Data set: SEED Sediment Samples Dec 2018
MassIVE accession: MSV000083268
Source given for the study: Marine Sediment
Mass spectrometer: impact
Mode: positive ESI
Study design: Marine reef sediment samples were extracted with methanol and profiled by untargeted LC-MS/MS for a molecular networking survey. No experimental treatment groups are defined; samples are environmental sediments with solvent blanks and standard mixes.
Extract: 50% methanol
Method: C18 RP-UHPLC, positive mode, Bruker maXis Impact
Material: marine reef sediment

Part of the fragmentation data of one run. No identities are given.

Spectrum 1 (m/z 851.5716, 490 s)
BEGIN PEAKS
200.9522,"1"
226.9537,"1"
378.9140,"1"
446.9030,"1"
659.2881,"1"
851.5710,"100"
END PEAKS

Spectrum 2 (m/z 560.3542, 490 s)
BEGIN PEAKS
133.0862,"1"
309.2791,"3"
310.2820,"1"
560.3535,"100"
END PEAKS

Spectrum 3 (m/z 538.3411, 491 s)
BEGIN PEAKS
200.9513,"4"
309.2800,"3"
310.2815,"1"
538.3398,"100"
END PEAKS

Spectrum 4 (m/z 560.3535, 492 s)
BEGIN PEAKS
90.9766,"3"
218.9209,"3"
226.9510,"5"
560.3539,"100"
END PEAKS

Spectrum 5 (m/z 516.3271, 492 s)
BEGIN PEAKS
309.2781,"5"
310.2853,"1"
516.3266,"100"
END PEAKS

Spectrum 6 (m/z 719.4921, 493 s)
BEGIN PEAKS
719.4922,"100"
END PEAKS

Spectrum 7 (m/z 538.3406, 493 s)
BEGIN PEAKS
158.9650,"6"
200.9527,"39"
538.3391,"100"
END PEAKS

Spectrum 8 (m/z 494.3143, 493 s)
BEGIN PEAKS
158.9632,"1"
226.9491,"1"
309.2793,"5"
310.2849,"2"
311.2896,"1"
494.3140,"100"
END PEAKS

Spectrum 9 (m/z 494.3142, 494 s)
BEGIN PEAKS
90.9773,"2"
158.9678,"2"
226.9534,"2"
309.2790,"5"
310.2776,"2"
494.3139,"100"
END PEAKS

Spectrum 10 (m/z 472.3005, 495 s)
BEGIN PEAKS
90.9766,"4"
174.0681,"4"
195.0970,"4"
200.9511,"23"
309.2776,"9"
310.2788,"4"
472.3023,"100"
END PEAKS

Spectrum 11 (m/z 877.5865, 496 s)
BEGIN PEAKS
877.5871,"100"
END PEAKS

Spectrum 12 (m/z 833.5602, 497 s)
BEGIN PEAKS
833.5600,"100"
END PEAKS

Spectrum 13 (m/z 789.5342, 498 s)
BEGIN PEAKS
789.5344,"100"
END PEAKS

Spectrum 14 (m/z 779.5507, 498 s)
BEGIN PEAKS
309.2784,"4"
779.5494,"100"
END PEAKS

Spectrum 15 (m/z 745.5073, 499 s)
BEGIN PEAKS
200.9527,"1"
745.5074,"100"
END PEAKS

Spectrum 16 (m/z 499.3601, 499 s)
BEGIN PEAKS
90.9765,"5"
158.9636,"10"
226.9487,"5"
243.1197,"3"
499.3611,"100"
END PEAKS

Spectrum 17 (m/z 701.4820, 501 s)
BEGIN PEAKS
226.9512,"1"
701.4821,"100"
END PEAKS

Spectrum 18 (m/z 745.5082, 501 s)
BEGIN PEAKS
200.9532,"4"
216.9215,"1"
226.9497,"1"
336.9265,"1"
404.9083,"1"
743.4617,"2"
743.9711,"1"
745.5082,"100"
END PEAKS

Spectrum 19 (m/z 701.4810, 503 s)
BEGIN PEAKS
90.9761,"4"
158.9632,"3"
200.9521,"3"
226.9521,"17"
426.8587,"2"
644.0010,"3"
699.4365,"6"
701.4837,"100"
END PEAKS

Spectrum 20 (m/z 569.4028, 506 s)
BEGIN PEAKS
90.9750,"4"
158.9607,"6"
226.9498,"12"
437.1996,"3"
567.3663,"6"
569.4023,"100"
END PEAKS

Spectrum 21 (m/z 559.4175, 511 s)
BEGIN PEAKS
90.9745,"4"
128.9549,"6"
158.9636,"8"
184.8890,"5"
216.9213,"7"
218.9196,"5"
226.9539,"14"
559.4167,"100"
END PEAKS

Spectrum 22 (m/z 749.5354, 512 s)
BEGIN PEAKS
90.9769,"1"
148.9334,"2"
158.9634,"4"
200.9536,"3"
216.9242,"4"
218.9201,"1"
226.9531,"7"
749.5383,"100"
END PEAKS

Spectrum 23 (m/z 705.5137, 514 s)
BEGIN PEAKS
90.9760,"1"
158.9639,"2"
200.9570,"1"
226.9501,"8"
228.9536,"1"
705.5125,"100"
END PEAKS

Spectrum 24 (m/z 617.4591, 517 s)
BEGIN PEAKS
393.9730,"9"
413.9780,"6"
455.9882,"8"
475.9914,"7"
477.9919,"11"
540.0052,"37"
558.0178,"11"
583.3741,"7"
583.8719,"5"
617.4597,"100"
END PEAKS

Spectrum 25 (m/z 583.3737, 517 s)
BEGIN PEAKS
174.9503,"2"
310.8345,"2"
311.2930,"2"
583.3737,"100"
END PEAKS

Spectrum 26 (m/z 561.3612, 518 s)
BEGIN PEAKS
132.9872,"2"
158.9670,"3"
218.9204,"2"
226.9514,"3"
242.8447,"2"
311.2968,"4"
559.1294,"3"
559.3391,"2"
559.5086,"3"
561.3603,"100"
END PEAKS

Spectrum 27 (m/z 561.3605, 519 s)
BEGIN PEAKS
158.9654,"9"
559.1263,"9"
559.5112,"9"
561.3593,"100"
END PEAKS

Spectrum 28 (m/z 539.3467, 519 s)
BEGIN PEAKS
132.9640,"2"
200.9521,"13"
256.2625,"2"
282.2789,"3"
311.2932,"3"
539.3472,"100"
END PEAKS

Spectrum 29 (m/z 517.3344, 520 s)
BEGIN PEAKS
184.8853,"2"
200.9529,"1"
311.2937,"5"
517.3344,"100"
END PEAKS

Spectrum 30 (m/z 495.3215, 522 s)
BEGIN PEAKS
90.9760,"9"
158.9625,"6"
184.8880,"16"
226.9502,"8"
495.3222,"100"
END PEAKS

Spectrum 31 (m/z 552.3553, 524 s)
BEGIN PEAKS
226.9503,"3"
337.3106,"2"
550.6263,"10"
552.3541,"100"
END PEAKS

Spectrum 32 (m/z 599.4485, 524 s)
BEGIN PEAKS
158.9613,"2"
200.9516,"18"
226.9487,"2"
530.3393,"2"
596.5972,"3"
596.9000,"2"
597.3784,"2"
597.5991,"3"
599.4484,"100"
END PEAKS

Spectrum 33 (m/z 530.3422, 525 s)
BEGIN PEAKS
80.9481,"3"
158.9631,"4"
190.9256,"3"
200.9527,"9"
256.2585,"4"
258.9142,"2"
337.3143,"3"
527.3787,"2"
530.3430,"100"
END PEAKS

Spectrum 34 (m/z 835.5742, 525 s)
BEGIN PEAKS
158.9640,"1"
226.9513,"2"
362.9231,"1"
430.9166,"1"
833.5599,"4"
835.5743,"100"
END PEAKS

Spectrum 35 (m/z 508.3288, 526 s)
BEGIN PEAKS
128.9536,"3"
184.8894,"6"
256.2610,"4"
283.2605,"3"
508.3290,"100"
END PEAKS

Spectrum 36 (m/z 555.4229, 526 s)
BEGIN PEAKS
80.9493,"3"
158.9643,"6"
184.8899,"3"
216.9227,"9"
226.9518,"11"
552.6370,"3"
553.2579,"3"
553.3477,"4"
553.6831,"3"
555.4223,"100"
END PEAKS

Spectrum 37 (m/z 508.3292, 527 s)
BEGIN PEAKS
128.9513,"18"
184.8879,"29"
256.2654,"18"
283.2652,"14"
508.3278,"100"
END PEAKS

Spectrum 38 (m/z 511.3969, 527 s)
BEGIN PEAKS
256.2662,"4"
283.2623,"6"
508.3243,"9"
508.8289,"7"
509.3323,"4"
511.3938,"100"
END PEAKS

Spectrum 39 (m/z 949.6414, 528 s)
BEGIN PEAKS
158.9632,"2"
200.9498,"2"
226.9518,"8"
336.9189,"2"
404.9193,"1"
472.8968,"1"
949.6433,"100"
END PEAKS

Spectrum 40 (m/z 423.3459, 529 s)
BEGIN PEAKS
90.9768,"10"
158.9616,"7"
184.8871,"11"
421.2002,"5"
423.3439,"100"
END PEAKS

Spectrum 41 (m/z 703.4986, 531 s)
BEGIN PEAKS
90.9763,"6"
158.9646,"11"
200.9538,"4"
226.9524,"53"
296.8699,"4"
362.9231,"11"
700.4399,"4"
700.4837,"4"
701.4764,"5"
703.4979,"100"
END PEAKS

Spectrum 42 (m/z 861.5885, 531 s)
BEGIN PEAKS
158.9631,"7"
200.9503,"7"
226.9527,"8"
252.8737,"2"
320.8720,"2"
336.9266,"3"
352.8961,"2"
378.9165,"2"
388.8505,"2"
861.5884,"100"
END PEAKS

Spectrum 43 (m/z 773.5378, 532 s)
BEGIN PEAKS
158.9626,"1"
200.9516,"2"
226.9529,"3"
294.9352,"1"
329.2427,"1"
362.8548,"1"
362.9237,"1"
378.9226,"1"
771.5081,"1"
773.5385,"100"
END PEAKS

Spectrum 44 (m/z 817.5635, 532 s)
BEGIN PEAKS
158.9659,"6"
174.9536,"3"
200.9510,"4"
216.9245,"3"
226.9535,"6"
342.8932,"3"
786.4853,"3"
793.8146,"3"
815.0292,"3"
817.5640,"100"
END PEAKS

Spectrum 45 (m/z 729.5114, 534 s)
BEGIN PEAKS
158.9651,"2"
174.9526,"1"
200.9502,"2"
226.9538,"2"
320.8631,"1"
456.8351,"1"
685.4473,"2"
727.4995,"1"
729.5140,"100"
END PEAKS

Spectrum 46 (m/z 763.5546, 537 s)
BEGIN PEAKS
90.9765,"2"
158.9644,"5"
216.9217,"8"
218.9209,"2"
226.9516,"15"
352.9060,"3"
354.8946,"1"
368.8857,"1"
420.8943,"1"
763.5552,"100"
END PEAKS

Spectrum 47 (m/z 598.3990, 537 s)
BEGIN PEAKS
190.9238,"4"
200.9512,"64"
226.9508,"9"
311.2993,"5"
312.3330,"5"
394.8858,"4"
596.3762,"5"
596.5970,"11"
598.3961,"100"
END PEAKS

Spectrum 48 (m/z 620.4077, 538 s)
BEGIN PEAKS
289.9427,"13"
393.9704,"26"
413.9779,"15"
415.9731,"17"
455.9864,"23"
475.9917,"24"
477.9881,"33"
540.0059,"100"
541.0066,"11"
558.0182,"32"
END PEAKS

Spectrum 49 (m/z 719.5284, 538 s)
BEGIN PEAKS
90.9755,"1"
158.9634,"1"
174.9522,"2"
200.9487,"2"
216.9202,"1"
252.8795,"1"
310.9297,"1"
320.8574,"1"
378.9144,"1"
719.5297,"100"
END PEAKS

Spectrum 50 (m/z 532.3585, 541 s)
BEGIN PEAKS
64.9816,"7"
158.9629,"18"
184.8916,"12"
190.9244,"14"
200.9511,"48"
226.9489,"5"
530.3413,"8"
530.8320,"6"
532.3558,"100"
END PEAKS

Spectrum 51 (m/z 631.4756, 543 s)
BEGIN PEAKS
158.9648,"4"
184.8895,"2"
226.8769,"4"
226.9501,"14"
242.8487,"5"
631.4747,"100"
END PEAKS

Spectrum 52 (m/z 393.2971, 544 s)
BEGIN PEAKS
149.0226,"100"
150.0292,"6"
184.8908,"5"
281.1703,"5"
393.3005,"63"
END PEAKS

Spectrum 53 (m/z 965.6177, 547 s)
BEGIN PEAKS
158.9650,"21"
200.9497,"12"
226.9518,"61"
352.9115,"15"
420.8916,"14"
488.8907,"12"
556.8792,"17"
624.8679,"11"
900.0732,"13"
965.6232,"100"
END PEAKS

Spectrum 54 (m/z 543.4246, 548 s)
BEGIN PEAKS
64.9772,"5"
158.9644,"4"
184.8891,"5"
200.9516,"38"
226.8765,"4"
252.8735,"3"
294.8597,"3"
311.2938,"3"
540.5342,"3"
543.4254,"100"
END PEAKS

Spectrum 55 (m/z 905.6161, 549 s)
BEGIN PEAKS
158.9666,"11"
200.9513,"3"
226.9505,"23"
294.9355,"3"
336.9272,"2"
362.9223,"7"
430.9117,"4"
498.9057,"3"
877.5609,"5"
905.6154,"100"
END PEAKS

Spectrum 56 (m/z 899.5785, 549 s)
BEGIN PEAKS
158.9641,"14"
200.9510,"7"
216.9227,"8"
226.9512,"27"
352.8961,"9"
362.9253,"5"
420.9011,"10"
488.8942,"7"
750.4649,"9"
899.5774,"100"
END PEAKS

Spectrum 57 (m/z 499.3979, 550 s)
BEGIN PEAKS
90.9767,"8"
158.9640,"10"
184.8889,"5"
226.9512,"7"
252.8809,"3"
346.7873,"1"
497.2629,"1"
499.3972,"100"
END PEAKS

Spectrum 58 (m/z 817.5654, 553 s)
BEGIN PEAKS
90.9775,"1"
158.9658,"3"
200.9536,"2"
216.9222,"2"
218.9222,"1"
226.9513,"7"
264.9290,"1"
420.8913,"2"
488.8977,"1"
817.5646,"100"
END PEAKS

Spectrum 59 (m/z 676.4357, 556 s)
BEGIN PEAKS
64.9773,"3"
90.9742,"2"
158.9630,"4"
200.9519,"49"
216.9246,"3"
226.9520,"3"
227.2001,"2"
336.9255,"15"
674.7485,"2"
676.4362,"100"
END PEAKS

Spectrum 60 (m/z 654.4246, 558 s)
BEGIN PEAKS
90.9775,"1"
174.9545,"1"
200.9513,"4"
216.9146,"1"
226.9481,"1"
227.2008,"2"
242.8460,"1"
310.9284,"1"
320.8650,"1"
654.4218,"100"
END PEAKS

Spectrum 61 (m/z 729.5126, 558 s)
BEGIN PEAKS
200.9524,"2"
226.9531,"2"
252.8783,"2"
320.8618,"3"
388.8514,"2"
685.4282,"1"
686.4500,"2"
704.4485,"1"
727.4755,"1"
729.5115,"100"
END PEAKS

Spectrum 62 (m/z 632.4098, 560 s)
BEGIN PEAKS
90.9788,"1"
158.9636,"4"
184.8865,"1"
200.9521,"1"
226.9502,"5"
227.2005,"2"
294.8657,"2"
362.8524,"1"
612.3928,"1"
632.4101,"100"
END PEAKS

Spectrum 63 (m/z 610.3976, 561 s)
BEGIN PEAKS
64.9779,"1"
158.9662,"1"
200.9516,"9"
226.9523,"1"
227.2014,"3"
283.2585,"1"
336.9268,"1"
610.3964,"100"
END PEAKS

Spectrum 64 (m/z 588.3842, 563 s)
BEGIN PEAKS
184.8882,"1"
200.9524,"1"
227.1995,"2"
588.3835,"100"
END PEAKS

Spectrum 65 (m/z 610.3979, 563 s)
BEGIN PEAKS
64.9774,"3"
90.9764,"4"
158.9626,"3"
184.8869,"3"
200.9517,"78"
201.9570,"2"
226.9516,"6"
283.2614,"2"
336.9263,"14"
610.3968,"100"
END PEAKS

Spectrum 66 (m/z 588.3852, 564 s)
BEGIN PEAKS
90.9783,"1"
184.8900,"2"
200.9517,"2"
226.9501,"1"
227.1998,"3"
250.8808,"1"
252.8760,"2"
320.8627,"1"
588.3846,"100"
END PEAKS

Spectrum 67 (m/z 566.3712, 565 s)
BEGIN PEAKS
90.9770,"1"
158.9635,"1"
226.9523,"3"
227.2007,"1"
566.3710,"100"
END PEAKS

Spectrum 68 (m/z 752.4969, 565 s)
BEGIN PEAKS
158.9606,"9"
200.9485,"7"
216.9236,"25"
218.9205,"8"
226.9510,"34"
294.9385,"7"
344.8604,"6"
603.3725,"9"
603.8706,"9"
752.4946,"100"
END PEAKS

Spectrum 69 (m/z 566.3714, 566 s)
BEGIN PEAKS
90.9764,"1"
158.9633,"4"
184.8873,"1"
226.9516,"6"
227.1972,"1"
563.3706,"1"
566.3708,"100"
END PEAKS

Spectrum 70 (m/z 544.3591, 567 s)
BEGIN PEAKS
64.9785,"1"
90.9751,"1"
158.9635,"1"
184.8909,"1"
200.9522,"2"
216.9232,"1"
226.8770,"1"
227.2000,"1"
294.8675,"1"
544.3584,"100"
END PEAKS

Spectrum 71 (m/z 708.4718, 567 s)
BEGIN PEAKS
158.9679,"8"
200.9522,"20"
216.9239,"4"
226.9520,"14"
310.9296,"6"
336.9258,"6"
559.3449,"25"
559.8497,"18"
560.3488,"8"
708.4722,"100"
END PEAKS

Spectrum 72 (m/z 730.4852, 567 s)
BEGIN PEAKS
158.9646,"15"
184.8875,"7"
200.9513,"12"
226.9499,"36"
252.8757,"12"
320.8652,"21"
388.8532,"19"
581.3660,"9"
727.4553,"7"
730.4848,"100"
END PEAKS

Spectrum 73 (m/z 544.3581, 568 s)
BEGIN PEAKS
158.9649,"1"
200.9504,"2"
216.9218,"1"
226.8794,"1"
227.1999,"1"
294.8613,"1"
544.3578,"100"
END PEAKS

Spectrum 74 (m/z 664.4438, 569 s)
BEGIN PEAKS
158.9637,"9"
200.9522,"18"
226.9510,"18"
252.8737,"5"
311.2983,"3"
320.8669,"4"
515.3195,"16"
515.8218,"11"
516.3155,"5"
664.4432,"100"
END PEAKS

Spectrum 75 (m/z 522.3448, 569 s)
BEGIN PEAKS
90.9758,"1"
158.9626,"1"
184.8895,"4"
226.9487,"1"
227.2023,"1"
252.8749,"2"
522.3443,"100"
END PEAKS

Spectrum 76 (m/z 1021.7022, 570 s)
BEGIN PEAKS
158.9625,"1"
226.9508,"1"
227.2005,"1"
1021.7014,"100"
END PEAKS

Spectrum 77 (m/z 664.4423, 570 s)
BEGIN PEAKS
158.9629,"29"
200.9507,"57"
226.9501,"39"
311.2932,"14"
320.8609,"9"
326.8982,"7"
336.9239,"10"
346.7840,"6"
497.3456,"9"
664.4430,"100"
END PEAKS

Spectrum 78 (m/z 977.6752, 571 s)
BEGIN PEAKS
226.9505,"1"
977.6751,"100"
END PEAKS

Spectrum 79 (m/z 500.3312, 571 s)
BEGIN PEAKS
90.9772,"61"
158.9635,"100"
184.8898,"26"
226.9518,"60"
252.8749,"18"
253.8746,"5"
320.8639,"7"
500.3308,"74"
END PEAKS

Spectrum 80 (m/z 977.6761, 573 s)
BEGIN PEAKS
90.9777,"1"
158.9641,"1"
200.9533,"1"
226.9508,"5"
227.2023,"1"
362.9233,"1"
430.9101,"1"
436.8776,"1"
572.8463,"1"
977.6751,"100"
END PEAKS

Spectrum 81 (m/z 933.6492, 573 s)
BEGIN PEAKS
933.6493,"100"
END PEAKS

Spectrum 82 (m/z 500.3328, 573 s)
BEGIN PEAKS
90.9772,"58"
158.9634,"100"
184.8896,"30"
226.9504,"54"
252.8753,"30"
294.9424,"7"
END PEAKS

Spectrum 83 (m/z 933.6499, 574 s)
BEGIN PEAKS
227.2021,"1"
933.6494,"100"
END PEAKS

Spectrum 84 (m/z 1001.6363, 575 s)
BEGIN PEAKS
158.9644,"14"
200.9521,"7"
226.9518,"41"
456.8376,"10"
524.8280,"10"
933.6514,"100"
934.6547,"57"
935.6569,"15"
997.7171,"12"
998.7186,"15"
END PEAKS

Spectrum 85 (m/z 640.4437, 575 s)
BEGIN PEAKS
158.9630,"10"
164.9245,"4"
174.9522,"9"
200.9516,"28"
226.9504,"6"
283.2693,"14"
310.8356,"4"
311.2941,"10"
336.9225,"5"
640.4456,"100"
END PEAKS

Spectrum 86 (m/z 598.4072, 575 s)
BEGIN PEAKS
90.9776,"11"
158.9661,"17"
190.9216,"12"
200.9525,"100"
226.9517,"41"
258.9093,"8"
311.2920,"8"
326.8976,"10"
372.7203,"6"
598.4098,"9"
END PEAKS

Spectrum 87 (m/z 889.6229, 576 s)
BEGIN PEAKS
889.6230,"100"
END PEAKS

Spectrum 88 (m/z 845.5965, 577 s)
BEGIN PEAKS
845.5961,"100"
END PEAKS

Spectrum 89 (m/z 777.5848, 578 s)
BEGIN PEAKS
90.9769,"4"
158.9631,"7"
174.9526,"4"
200.9518,"20"
226.9544,"7"
336.9257,"7"
368.8877,"4"
497.3461,"15"
498.3522,"3"
777.5839,"100"
END PEAKS

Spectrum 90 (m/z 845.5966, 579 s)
BEGIN PEAKS
845.5965,"100"
END PEAKS

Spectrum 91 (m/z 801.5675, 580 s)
BEGIN PEAKS
801.5696,"100"
END PEAKS

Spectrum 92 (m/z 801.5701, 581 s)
BEGIN PEAKS
801.5701,"100"
END PEAKS

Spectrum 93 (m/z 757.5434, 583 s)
BEGIN PEAKS
757.5435,"100"
END PEAKS

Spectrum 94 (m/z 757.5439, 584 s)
BEGIN PEAKS
757.5436,"100"
END PEAKS

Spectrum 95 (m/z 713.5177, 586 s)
BEGIN PEAKS
713.5177,"100"
END PEAKS

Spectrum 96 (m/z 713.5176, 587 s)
BEGIN PEAKS
513.3404,"1"
713.5178,"100"
END PEAKS

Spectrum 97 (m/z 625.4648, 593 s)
BEGIN PEAKS
158.9644,"1"
216.9228,"1"
226.9508,"2"
475.9962,"1"
477.9856,"1"
540.0049,"3"
558.0156,"1"
622.0284,"25"
623.0333,"6"
625.4656,"100"
END PEAKS

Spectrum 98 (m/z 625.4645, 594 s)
BEGIN PEAKS
158.9654,"3"
216.9225,"7"
226.9513,"9"
477.9898,"4"
540.0079,"11"
541.0070,"3"
558.0145,"4"
622.0283,"100"
623.0302,"25"
625.4661,"39"
END PEAKS

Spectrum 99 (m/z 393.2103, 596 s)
BEGIN PEAKS
90.9765,"11"
120.9882,"4"
158.9639,"6"
226.9307,"4"
391.2036,"4"
393.2078,"100"
END PEAKS

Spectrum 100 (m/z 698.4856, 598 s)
BEGIN PEAKS
90.9781,"8"
158.9630,"31"
200.9512,"25"
216.9213,"6"
218.9205,"9"
226.9503,"100"
294.9360,"9"
362.9261,"15"
430.9138,"7"
698.4868,"27"
END PEAKS
